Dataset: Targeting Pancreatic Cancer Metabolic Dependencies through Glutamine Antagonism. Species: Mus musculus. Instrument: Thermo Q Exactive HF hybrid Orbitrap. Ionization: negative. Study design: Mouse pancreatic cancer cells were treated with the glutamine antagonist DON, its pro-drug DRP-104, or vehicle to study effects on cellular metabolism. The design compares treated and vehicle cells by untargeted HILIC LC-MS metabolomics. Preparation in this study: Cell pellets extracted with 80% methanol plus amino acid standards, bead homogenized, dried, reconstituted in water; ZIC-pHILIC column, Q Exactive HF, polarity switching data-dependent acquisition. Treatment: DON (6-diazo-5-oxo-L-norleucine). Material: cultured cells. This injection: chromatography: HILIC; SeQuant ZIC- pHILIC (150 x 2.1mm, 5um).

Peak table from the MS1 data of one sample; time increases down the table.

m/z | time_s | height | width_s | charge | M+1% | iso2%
334.282 | 151 | 6.9e4 | 25 | - | - | -
121.992 | 151 | 6.5e4 | 32 | - | - | -
78.053 | 151 | 6.4e4 | 21 | - | - | -
267.269 | 151 | 5.9e4 | 34 | - | - | -
847.566 | 151 | 5.5e4 | 30 | - | - | -
305.151 | 151 | 5.5e4 | 28 | - | - | -
121.977 | 151 | 4.7e4 | 19 | - | - | -
334.310 | 151 | 4.1e4 | 17 | - | - | -
815.561 | 151 | 2.8e4 | 28 | - | - | -
847.587 | 153 | 1.8e5 | 110 | - | - | -
78.070 | 153 | 1.6e5 | 11 | - | - | -
618.581 | 153 | 1.5e5 | 41 | 1 | 42 | -
329.305 | 153 | 1.2e5 | 28 | - | - | -
291.232 | 153 | 9.3e4 | 28 | - | - | -
297.279 | 153 | 8.9e4 | 27 | - | - | -
340.202 | 153 | 8.6e4 | 29 | - | - | -
250.145 | 153 | 8.1e4 | 11 | - | - | -
698.510 | 153 | 7.9e4 | 43 | - | - | -
913.578 | 153 | 7.7e4 | 39 | - | - | -
805.577 | 153 | 7.0e4 | 50 | - | - | -
122.028 | 153 | 6.8e4 | 20 | - | - | -
106.040 | 153 | 6.4e4 | 18 | - | - | -
122.001 | 153 | 5.9e4 | 32 | - | - | -
429.321 | 153 | 5.5e4 | 27 | - | - | -
282.367 | 153 | 5.2e4 | 19 | - | - | -
875.562 | 153 | 4.4e4 | 32 | - | - | -
740.520 | 153 | 3.6e4 | 17 | - | - | -
307.361 | 153 | 3.0e4 | 14 | - | - | -
78.024 | 153 | 2.7e4 | 11 | - | - | -
78.060 | 155 | 2.2e5 | 8 | - | - | -
301.216 | 155 | 2.2e5 | 22 | 1 | 31 | -
251.201 | 155 | 2.0e5 | 22 | - | - | -
78.082 | 155 | 1.6e5 | 10 | - | - | -
328.235 | 155 | 1.5e5 | 25 | - | - | -
249.149 | 155 | 1.4e5 | 17 | - | - | -
277.217 | 155 | 1.3e5 | 28 | - | - | -
121.964 | 155 | 1.2e5 | 26 | - | - | -
325.274 | 155 | 1.2e5 | 27 | - | - | -
327.289 | 155 | 1.1e5 | 29 | - | - | -
742.537 | 155 | 1.1e5 | 59 | - | - | -
303.328 | 155 | 1.1e5 | 21 | - | - | -
242.220 | 155 | 1.0e5 | 22 | - | - | -
265.225 | 155 | 9.7e4 | 15 | - | - | -
315.391 | 155 | 8.8e4 | 26 | - | - | -
254.271 | 155 | 8.3e4 | 17 | - | - | -
307.194 | 155 | 8.1e4 | 23 | - | - | -
256.199 | 155 | 8.0e4 | 21 | - | - | -
319.190 | 155 | 7.8e4 | 17 | - | - | -
122.029 | 155 | 7.2e4 | 29 | - | - | -
121.997 | 155 | 7.2e4 | 26 | - | - | -
239.139 | 155 | 6.6e4 | 148 | - | - | -
864.564 | 155 | 6.6e4 | 36 | - | - | -
250.144 | 155 | 6.5e4 | 15 | - | - | -
341.420 | 155 | 6.2e4 | 21 | - | - | -
78.094 | 155 | 6.2e4 | 17 | - | - | -
645.448 | 155 | 6.1e4 | 34 | - | - | -
301.274 | 155 | 5.4e4 | 33 | - | - | -
78.077 | 155 | 5.0e4 | 32 | - | - | -
371.352 | 155 | 5.0e4 | 23 | - | - | -
483.272 | 155 | 4.8e4 | 31 | - | - | -
256.121 | 155 | 4.7e4 | 17 | - | - | -
808.596 | 155 | 4.7e4 | 21 | - | - | -
255.085 | 155 | 4.7e4 | 15 | - | - | -
254.349 | 155 | 4.6e4 | 17 | - | - | -
93.789 | 155 | 4.3e4 | 21 | - | - | -
374.375 | 155 | 4.2e4 | 25 | - | - | -
216.861 | 155 | 3.9e4 | 32 | - | - | -
78.036 | 155 | 3.9e4 | 34 | - | - | -
374.113 | 155 | 3.4e4 | 22 | - | - | -
78.116 | 155 | 3.2e4 | 21 | - | - | -
299.258 | 157 | 2.0e5 | 25 | 1 | 25 | -
269.212 | 157 | 1.6e5 | 19 | - | - | -
239.237 | 157 | 1.6e5 | 36 | - | - | -
387.310 | 157 | 1.5e5 | 26 | 1 | 22 | -
239.066 | 157 | 1.2e5 | 11 | - | - | -
724.526 | 157 | 1.2e5 | 58 | - | - | -
750.542 | 157 | 1.1e5 | 105 | - | - | -
339.289 | 157 | 8.1e4 | 32 | - | - | -
78.079 | 157 | 8.0e4 | 29 | - | - | -
78.047 | 157 | 7.9e4 | 22 | - | - | -
315.189 | 157 | 7.8e4 | 38 | - | - | -
319.228 | 157 | 7.6e4 | 28 | - | - | -
322.165 | 157 | 7.6e4 | 21 | - | - | -
78.076 | 157 | 7.1e4 | 24 | - | - | -
303.138 | 157 | 6.5e4 | 30 | - | - | -
341.194 | 157 | 6.0e4 | 33 | - | - | -
169.097 | 157 | 5.9e4 | 42 | - | - | -
714.506 | 157 | 5.7e4 | 45 | - | - | -
481.256 | 157 | 5.5e4 | 30 | - | - | -
78.087 | 157 | 5.2e4 | 25 | - | - | -
280.136 | 157 | 5.1e4 | 15 | - | - | -
279.317 | 157 | 4.9e4 | 19 | - | - | -
295.181 | 157 | 4.5e4 | 9 | - | - | -
700.499 | 157 | 4.4e4 | 44 | - | - | -
121.956 | 157 | 4.4e4 | 33 | - | - | -
121.917 | 157 | 4.1e4 | 20 | - | - | -
93.790 | 157 | 3.5e4 | 20 | - | - | -
121.978 | 157 | 3.3e4 | 27 | - | - | -
78.058 | 159 | 1.7e5 | 15 | - | - | -
78.069 | 159 | 1.6e5 | 7 | - | - | -
487.934 | 159 | 1.4e5 | 27 | - | - | -
270.251 | 159 | 1.4e5 | 22 | - | - | -
321.243 | 159 | 9.0e4 | 23 | - | - | -
121.988 | 159 | 8.6e4 | 45 | - | - | -
243.196 | 159 | 8.5e4 | 17 | - | - | -
78.093 | 159 | 7.8e4 | 22 | - | - | -
295.227 | 159 | 7.4e4 | 30 | - | - | -
239.201 | 159 | 7.2e4 | 27 | - | - | -
121.958 | 159 | 6.8e4 | 18 | - | - | -
78.084 | 159 | 6.8e4 | 28 | - | - | -
121.995 | 159 | 6.8e4 | 20 | - | - | -
195.138 | 159 | 6.3e4 | 13 | - | - | -
78.068 | 159 | 6.1e4 | 28 | - | - | -
121.966 | 159 | 6.0e4 | 43 | - | - | -
241.071 | 159 | 5.7e4 | 17 | - | - | -
803.561 | 159 | 5.2e4 | 14 | - | - | -
487.757 | 159 | 4.6e4 | 40 | - | - | -
78.075 | 159 | 4.3e4 | 13 | - | - | -
122.017 | 159 | 4.2e4 | 23 | - | - | -
78.055 | 159 | 3.8e4 | 25 | - | - | -
323.258 | 159 | 3.2e4 | 20 | - | - | -
94.962 | 159 | 3.1e4 | 17 | - | - | -
623.318 | 161 | 2.1e5 | 24 | 1 | 32 | -
256.160 | 161 | 2.0e5 | 24 | - | - | -
584.355 | 161 | 1.9e5 | 38 | - | - | -
227.138 | 161 | 1.8e5 | 15 | - | - | -
523.286 | 161 | 1.7e5 | 27 | - | - | -
645.600 | 161 | 1.6e5 | 41 | - | - | -
295.154 | 161 | 1.5e5 | 11 | - | - | -
205.159 | 161 | 1.4e5 | 28 | - | - | -
78.082 | 161 | 1.4e5 | 13 | - | - | -
804.573 | 161 | 1.4e5 | 62 | - | - | -
293.083 | 161 | 1.3e5 | 16 | - | - | -
361.295 | 161 | 1.3e5 | 26 | - | - | -
200.173 | 161 | 8.9e4 | 14 | - | - | -
209.154 | 161 | 8.2e4 | 16 | - | - | -
315.187 | 161 | 7.7e4 | 23 | - | - | -
78.047 | 161 | 7.1e4 | 31 | - | - | -
287.258 | 161 | 6.9e4 | 29 | - | - | -
595.287 | 161 | 6.6e4 | 29 | - | - | -
296.267 | 161 | 6.4e4 | 17 | - | - | -
701.530 | 161 | 5.9e4 | 39 | - | - | -
78.074 | 161 | 5.9e4 | 30 | - | - | -
314.029 | 161 | 5.8e4 | 15 | - | - | -
261.645 | 161 | 5.4e4 | 27 | - | - | -
91.005 | 161 | 5.4e4 | 49 | - | - | -
235.170 | 161 | 5.1e4 | 22 | - | - | -
247.169 | 161 | 4.7e4 | 11 | - | - | -
111.019 | 161 | 4.7e4 | 23 | - | - | -
419.352 | 161 | 4.3e4 | 20 | - | - | -
806.553 | 161 | 4.3e4 | 40 | - | - | -
122.013 | 161 | 3.8e4 | 24 | - | - | -
375.311 | 161 | 3.6e4 | 33 | - | - | -
253.145 | 163 | 2.1e5 | 15 | - | - | -
248.079 | 163 | 2.1e5 | 21 | 2 | 37 | -
78.059 | 163 | 2.0e5 | 27 | - | - | -
253.292 | 163 | 1.8e5 | 11 | - | - | -
227.140 | 163 | 1.6e5 | 13 | - | - | -
121.986 | 163 | 1.4e5 | 15 | - | - | -
647.616 | 163 | 1.4e5 | 61 | - | - | -
220.146 | 163 | 1.3e5 | 16 | - | - | -
282.339 | 163 | 1.1e5 | 17 | - | - | -
78.071 | 163 | 1.1e5 | 15 | - | - | -
213.185 | 163 | 9.8e4 | 18 | - | - | -
463.363 | 163 | 8.5e4 | 29 | - | - | -
319.154 | 163 | 8.4e4 | 16 | - | - | -
239.128 | 163 | 8.2e4 | 17 | - | - | -
766.519 | 163 | 7.9e4 | 35 | - | - | -
78.093 | 163 | 7.4e4 | 23 | - | - | -
321.170 | 163 | 6.7e4 | 16 | - | - | -
716.521 | 163 | 6.3e4 | 57 | - | - | -
311.222 | 163 | 5.3e4 | 11 | - | - | -
223.170 | 163 | 5.2e4 | 13 | - | - | -
780.572 | 163 | 5.1e4 | 46 | - | - | -
610.370 | 163 | 5.0e4 | 29 | - | - | -
297.170 | 163 | 4.1e4 | 15 | - | - | -
321.219 | 163 | 3.9e4 | 15 | - | - | -
263.165 | 163 | 3.4e4 | 13 | - | - | -
279.196 | 165 | 1.2e5 | 13 | - | - | -
91.039 | 165 | 1.1e5 | 24 | - | - | -
437.266 | 165 | 8.9e4 | 38 | - | - | -
500.277 | 165 | 8.2e4 | 29 | 1 | 52 | -
121.991 | 165 | 7.3e4 | 24 | - | - | -
317.296 | 165 | 6.3e4 | 35 | - | - | -
255.087 | 165 | 6.0e4 | 11 | - | - | -
78.085 | 165 | 6.0e4 | 25 | - | - | -
620.290 | 165 | 5.9e4 | 25 | - | - | -
307.154 | 165 | 5.2e4 | 14 | - | - | -
207.138 | 165 | 5.1e4 | 16 | - | - | -
672.495 | 165 | 4.8e4 | 44 | - | - | -
78.062 | 165 | 4.7e4 | 20 | - | - | -
78.061 | 165 | 4.2e4 | 22 | - | - | -
570.376 | 165 | 4.1e4 | 24 | - | - | -
291.159 | 165 | 4.1e4 | 13 | - | - | -
281.176 | 165 | 4.0e4 | 10 | - | - | -
267.159 | 165 | 3.9e4 | 19 | - | - | -
502.293 | 165 | 3.5e4 | 26 | - | - | -
152.994 | 165 | 3.5e4 | 19 | - | - | -
267.196 | 165 | 3.5e4 | 14 | - | - | -
252.100 | 165 | 2.9e4 | 12 | - | - | -
227.265 | 167 | 9.8e4 | 9 | - | - | -
185.154 | 167 | 8.4e4 | 15 | - | - | -
583.323 | 167 | 8.1e4 | 23 | - | - | -
751.545 | 167 | 6.5e4 | 26 | - | - | -
215.165 | 167 | 6.3e4 | 17 | - | - | -
325.165 | 167 | 5.5e4 | 12 | - | - | -
725.530 | 167 | 5.5e4 | 54 | - | - | -
197.154 | 167 | 5.4e4 | 17 | - | - | -
585.339 | 167 | 5.2e4 | 35 | - | - | -
465.317 | 167 | 5.2e4 | 36 | - | - | -
241.180 | 167 | 4.3e4 | 11 | - | - | -
525.301 | 168 | 1.5e5 | 35 | - | - | -
622.306 | 168 | 9.4e4 | 32 | - | - | -
220.083 | 168 | 9.3e4 | 34 | - | - | -
78.071 | 168 | 8.7e4 | 18 | - | - | -
496.267 | 168 | 6.7e4 | 25 | - | - | -
187.133 | 168 | 5.8e4 | 14 | - | - | -
436.254 | 168 | 5.6e4 | 19 | - | - | -
585.358 | 168 | 5.3e4 | 40 | - | - | -
213.149 | 168 | 4.3e4 | 14 | - | - | -
569.364 | 168 | 3.7e4 | 15 | - | - | -
619.286 | 170 | 1.9e5 | 25 | - | - | -
329.190 | 170 | 1.4e5 | 17 | - | - | -
122.008 | 170 | 1.3e5 | 9 | - | - | -
215.970 | 170 | 8.3e4 | 12 | - | - | -
421.271 | 170 | 5.1e4 | 34 | - | - | -
78.958 | 170 | 5.1e4 | 38 | - | - | -
466.328 | 170 | 4.5e4 | 36 | - | - | -
333.206 | 170 | 4.5e4 | 20 | - | - | -
291.123 | 170 | 4.3e4 | 11 | - | - | -
766.538 | 170 | 4.1e4 | 97 | - | - | -
702.541 | 170 | 4.1e4 | 19 | - | - | -
494.324 | 170 | 3.9e4 | 24 | - | - | -
225.149 | 170 | 3.7e4 | 20 | - | - | -
225.076 | 170 | 3.6e4 | 15 | - | - | -
179.055 | 170 | 3.3e4 | 10 | - | - | -
241.144 | 170 | 3.3e4 | 20 | - | - | -
217.967 | 170 | 3.3e4 | 7 | - | - | -
199.133 | 170 | 3.2e4 | 16 | - | - | -
121.984 | 171 | 1.6e5 | 7 | - | - | -
270.116 | 171 | 1.1e5 | 14 | - | - | -
149.008 | 171 | 6.7e4 | 12 | - | - | -
274.124 | 171 | 6.6e4 | 12 | - | - | -
260.638 | 171 | 6.6e4 | 15 | - | - | -
125.898 | 171 | 3.7e4 | 20 | - | - | -
329.232 | 171 | 3.3e4 | 22 | - | - | -
238.127 | 171 | 2.7e4 | 230 | - | - | -
435.250 | 173 | 2.0e5 | 38 | - | - | -
568.360 | 173 | 9.1e4 | 33 | - | - | -
163.112 | 173 | 7.7e4 | 15 | - | - | -
395.256 | 173 | 7.0e4 | 31 | - | - | -
494.251 | 173 | 6.7e4 | 23 | - | - | -
333.197 | 173 | 6.6e4 | 13 | - | - | -
351.217 | 173 | 6.0e4 | 14 | - | - | -
407.219 | 173 | 5.5e4 | 30 | - | - | -
315.195 | 173 | 5.1e4 | 20 | - | - | -
249.032 | 173 | 5.1e4 | 10 | - | - | -
282.098 | 173 | 4.1e4 | 9 | - | - | -
648.627 | 173 | 3.4e4 | 21 | - | - | -
379.233 | 173 | 2.7e4 | 10 | - | - | -
226.180 | 173 | 2.7e4 | 22 | - | - | -
542.345 | 174 | 1.6e5 | 32 | 1 | 26 | -
554.308 | 174 | 8.5e4 | 33 | 1 | 32 | -
487.939 | 174 | 6.7e4 | 15 | - | - | -
381.203 | 174 | 5.6e4 | 33 | - | - | -
166.093 | 174 | 4.1e4 | 18 | - | - | -
330.193 | 174 | 2.8e4 | 15 | - | - | -
438.298 | 176 | 1.5e5 | 33 | - | - | -
78.060 | 176 | 7.7e4 | 35 | - | - | -
78.072 | 176 | 7.6e4 | 32 | - | - | -
122.009 | 176 | 6.9e4 | 19 | - | - | -
157.087 | 176 | 6.5e4 | 12 | - | - | -
450.261 | 176 | 5.9e4 | 21 | - | - | -
528.292 | 176 | 5.7e4 | 29 | - | - | -
315.196 | 176 | 5.3e4 | 15 | - | - | -
166.040 | 176 | 4.9e4 | 13 | - | - | -
620.596 | 176 | 3.8e4 | 23 | - | - | -
173.117 | 176 | 3.6e4 | 9 | - | - | -
94.996 | 177 | 1.9e5 | 9 | - | - | -
192.048 | 177 | 1.2e5 | 10 | - | - | -
173.024 | 177 | 1.1e5 | 9 | - | - | -
283.349 | 177 | 8.2e4 | 14 | - | - | -
91.005 | 177 | 4.9e4 | 22 | - | - | -
333.090 | 177 | 4.3e4 | 10 | - | - | -
221.081 | 177 | 4.0e4 | 9 | - | - | -
94.963 | 180 | 3.3e4 | 35 | - | - | -
289.101 | 180 | 3.2e4 | 8 | - | - | -
463.281 | 180 | 2.9e4 | 14 | - | - | -
452.277 | 182 | 1.2e5 | 35 | 1 | 28 | -
227.107 | 182 | 5.1e4 | 21 | - | - | -
270.025 | 182 | 4.2e4 | 11 | - | - | -
410.238 | 182 | 4.1e4 | 32 | - | - | -
439.301 | 182 | 3.7e4 | 29 | - | - | -
138.018 | 182 | 3.6e4 | 15 | - | - | -
134.893 | 182 | 3.5e4 | 15 | - | - | -
141.091 | 182 | 3.0e4 | 8 | - | - | -
263.092 | 182 | 2.7e4 | 8 | - | - | -
353.232 | 183 | 1.4e5 | 14 | 1 | 23 | -
125.899 | 183 | 1.2e5 | 21 | - | - | -
281.166 | 183 | 8.0e4 | 16 | - | - | -
78.060 | 183 | 5.5e4 | 10 | - | - | -
159.102 | 183 | 2.7e4 | 19 | - | - | -
89.041 | 184 | 6.9e4 | 19 | - | - | -
238.108 | 185 | 7.2e4 | 45 | - | - | -
168.049 | 185 | 5.3e4 | 22 | - | - | -
170.985 | 187 | 5.5e4 | 9 | - | - | -
121.966 | 187 | 5.1e4 | 5 | - | - | -
255.161 | 188 | 1.1e5 | 16 | - | - | -
121.988 | 188 | 7.1e4 | 10 | - | - | -
94.996 | 188 | 3.2e4 | 14 | - | - | -
78.061 | 189 | 3.8e4 | 11 | - | - | -
237.113 | 189 | 3.2e4 | 11 | - | - | -
129.091 | 191 | 1.7e5 | 9 | - | - | -
195.029 | 191 | 4.4e4 | 7 | - | - | -
122.011 | 191 | 4.2e4 | 9 | - | - | -
121.967 | 191 | 3.6e4 | 9 | - | - | -
487.949 | 191 | 2.9e4 | 27 | - | - | -
91.039 | 192 | 4.2e4 | 6 | - | - | -
139.006 | 192 | 3.8e4 | 20 | - | - | -
243.171 | 193 | 2.9e4 | 10 | - | - | -
228.160 | 194 | 4.8e4 | 9 | - | - | -
369.227 | 194 | 4.4e4 | 13 | - | - | -
165.019 | 194 | 4.1e4 | 7 | - | - | -
171.102 | 195 | 8.6e4 | 16 | - | - | -
145.086 | 195 | 3.6e4 | 8 | - | - | -
207.011 | 197 | 8.2e4 | 8 | - | - | -
241.084 | 197 | 5.6e4 | 7 | - | - | -
170.996 | 197 | 3.7e4 | 25 | - | - | -
187.097 | 197 | 3.3e4 | 11 | - | - | -
157.086 | 198 | 5.6e4 | 7 | - | - | -
199.097 | 198 | 5.5e4 | 7 | - | - | -
281.175 | 198 | 4.9e4 | 7 | - | - | -
182.045 | 198 | 4.7e4 | 7 | - | - | -
263.149 | 198 | 3.4e4 | 8 | - | - | -
165.055 | 198 | 3.3e4 | 5 | - | - | -
183.102 | 198 | 3.2e4 | 11 | - | - | -
215.091 | 198 | 3.0e4 | 15 | - | - | -
189.112 | 198 | 2.9e4 | 15 | - | - | -
229.155 | 198 | 2.9e4 | 7 | - | - | -
311.185 | 199 | 1.7e5 | 8 | 1 | 13 | -
155.070 | 199 | 1.5e5 | 10 | - | - | -
202.108 | 199 | 1.3e5 | 7 | - | - | -
236.092 | 199 | 9.0e4 | 6 | - | - | -
134.864 | 199 | 5.0e4 | 17 | - | - | -
400.092 | 199 | 3.2e4 | 12 | - | - | -
121.990 | 201 | 4.3e4 | 5 | - | - | -
78.061 | 201 | 3.4e4 | 19 | - | - | -
106.040 | 202 | 6.7e4 | 8 | - | - | -
169.097 | 202 | 5.1e4 | 32 | - | - | -
78.060 | 204 | 4.1e4 | 12 | - | - | -
78.083 | 204 | 4.0e4 | 7 | - | - | -
111.007 | 204 | 2.8e4 | 41 | - | - | -
166.092 | 205 | 6.1e4 | 34 | - | - | -
213.963 | 205 | 4.8e4 | 14 | - | - | -
487.941 | 205 | 2.8e4 | 9 | - | - | -
121.963 | 206 | 4.0e4 | 7 | - | - | -
78.059 | 208 | 4.0e4 | 5 | - | - | -
121.987 | 210 | 4.6e4 | 14 | - | - | -
132.867 | 213 | 1.5e5 | 29 | - | - | -
134.864 | 213 | 5.9e4 | 19 | - | - | -
106.040 | 214 | 5.5e4 | 8 | - | - | -
113.006 | 216 | 1.0e5 | 11 | - | - | -
165.040 | 216 | 5.8e4 | 21 | - | - | -
150.001 | 217 | 1.3e5 | 13 | - | - | -
165.939 | 219 | 1.5e5 | 4 | - | - | -
131.070 | 219 | 1.2e5 | 17 | - | - | -
166.015 | 222 | 1.7e5 | 17 | - | - | -
726.542 | 222 | 1.1e5 | 137 | - | - | -
93.018 | 222 | 6.5e4 | 20 | - | - | -
220.083 | 222 | 2.8e4 | 37 | - | - | -
91.005 | 223 | 8.2e4 | 18 | - | - | -
487.947 | 223 | 4.0e4 | 20 | - | - | -
94.963 | 223 | 3.7e4 | 24 | - | - | -
121.987 | 225 | 8.0e4 | 9 | - | - | -
78.083 | 225 | 6.2e4 | 8 | - | - | -
78.060 | 225 | 5.7e4 | 6 | - | - | -
78.071 | 225 | 4.6e4 | 5 | - | - | -
121.964 | 225 | 4.2e4 | 8 | - | - | -
143.914 | 226 | 9.9e4 | 16 | - | - | -
99.924 | 226 | 8.4e4 | 12 | - | - | -
166.485 | 226 | 7.9e4 | 13 | - | - | -
165.473 | 226 | 7.7e4 | 6 | - | - | -
91.036 | 226 | 7.7e4 | 40 | - | - | -
134.893 | 226 | 7.5e4 | 12 | - | - | -
166.634 | 226 | 4.5e4 | 9 | - | - | -
136.891 | 226 | 3.1e4 | 9 | - | - | -
254.911 | 226 | 3.1e4 | 17 | - | - | -
171.065 | 226 | 3.0e4 | 15 | - | - | -
171.102 | 226 | 2.7e4 | 29 | - | - | -
166.443 | 226 | 2.7e4 | 16 | - | - | -
166.942 | 228 | 9.2e4 | 11 | - | - | -
121.984 | 228 | 9.1e4 | 6 | - | - | -
121.962 | 228 | 7.1e4 | 6 | - | - | -
122.006 | 228 | 7.1e4 | 10 | - | - | -
78.081 | 228 | 6.7e4 | 9 | - | - | -
78.070 | 228 | 6.3e4 | 6 | - | - | -
487.936 | 228 | 4.8e4 | 10 | - | - | -
165.325 | 228 | 3.6e4 | 12 | - | - | -
78.047 | 228 | 2.7e4 | 14 | - | - | -
700.526 | 229 | 1.4e5 | 138 | - | - | -
